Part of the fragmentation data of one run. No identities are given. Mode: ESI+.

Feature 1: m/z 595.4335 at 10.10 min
310.2962:9 339.1833:25 340.1814:9 341.2004:15 592.4357:6 592.6762:12 593.4208:16 593.6818:6 595.4324:999

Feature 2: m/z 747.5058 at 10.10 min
184.0513:505 205.0658:34 233.0632:67 251.0754:225 269.0870:186 308.1375:53 325.2008:63 575.3551:48 581.4520:100 582.4582:44 684.5209:66 685.5281:33 687.4823:126 688.4855:62 744.0576:89 744.5426:457 745.5454:243 747.5052:999

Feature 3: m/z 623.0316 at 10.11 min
331.9445:101 351.9481:48 393.9626:128 413.9710:122 415.9658:107 455.9817:140 457.9830:44 475.9886:198 477.9837:229 540.0035:753 541.0015:68 558.0142:249 559.0140:43 623.0316:999

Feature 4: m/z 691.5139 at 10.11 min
107.0536:35 226.8535:28 226.9320:36 293.1242:27 332.2842:35 375.2483:30 383.3525:28 404.2400:30 406.2017:27 438.2393:28 438.2933:65 439.2943:28 628.5280:75 662.4669:36 688.4890:88 688.5248:80 689.5035:125 691.5132:999

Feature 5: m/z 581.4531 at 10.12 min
107.0543:149 119.0551:42 121.0716:44 133.0737:54 145.0750:55 147.0908:54 159.0925:86 171.0932:33 173.1096:52 185.1109:32 211.1295:42 267.1966:49 295.1741:36 325.2030:999 326.2051:247 578.4460:634 579.4412:504 581.4532:588

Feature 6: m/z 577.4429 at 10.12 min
105.0389:9 107.0541:31 119.0569:7 133.0720:9 159.0924:11 173.1102:7 227.1649:7 237.1285:15 267.1962:8 285.2049:7 295.1761:79 296.1808:21 323.1874:12 325.2018:148 326.2073:11 535.3976:15 575.4178:12 577.4426:999

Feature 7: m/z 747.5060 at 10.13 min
184.0514:354 233.0633:66 251.0753:220 269.0871:251 308.1368:53 325.2048:35 575.3551:57 581.4534:77 632.4185:40 635.3747:46 684.5213:52 685.5247:38 687.4833:158 688.4871:77 744.0497:52 744.5413:444 745.5443:260 747.5044:999

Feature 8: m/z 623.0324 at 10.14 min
287.9342:39 329.9482:48 331.9430:75 351.9494:59 393.9656:157 395.9602:43 413.9708:88 415.9655:157 455.9837:131 457.9814:57 475.9906:183 477.9836:308 478.9816:41 540.0053:784 541.0038:115 558.0139:244 621.4539:46 623.0331:999

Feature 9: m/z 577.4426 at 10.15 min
107.0535:6 237.1296:14 253.1260:7 295.1761:104 296.1778:14 323.1872:14 325.2030:16 535.3952:21 536.4007:5 575.4115:8 575.4637:8 577.4432:999

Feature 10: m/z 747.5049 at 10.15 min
184.0512:739 185.0572:55 233.0624:78 251.0751:465 269.0871:172 308.1359:70 579.4402:73 632.4131:85 635.3793:59 684.5218:143 685.5234:80 687.4791:111 688.4869:55 744.0464:131 744.5424:985 745.0571:64 745.5440:497 747.5039:999

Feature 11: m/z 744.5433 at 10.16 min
184.0516:546 205.0665:42 233.0620:39 251.0753:340 252.0804:33 269.0887:130 308.1384:64 381.2162:34 572.3949:71 576.4928:35 632.4185:64 684.5205:82 685.5267:49 687.4800:64 741.5855:84 742.5217:174 742.5835:58 744.5421:999

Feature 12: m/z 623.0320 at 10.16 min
289.9305:44 290.9171:41 331.9424:94 351.9487:63 353.9454:40 369.1949:56 393.9630:190 413.9699:96 415.9667:125 455.9802:121 457.9812:44 475.9923:158 477.9838:289 540.0039:832 541.0054:81 558.0149:262 621.4490:73 623.0326:999

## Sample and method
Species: Sarcophyton glaucum
Acquired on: maXis
Sample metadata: method: C18 reverse phase, ESI positive, maXis; setting: marine, 5-30 m depth; material: soft coral, dried; extract: dichloromethane-methanol (1:1)
Title: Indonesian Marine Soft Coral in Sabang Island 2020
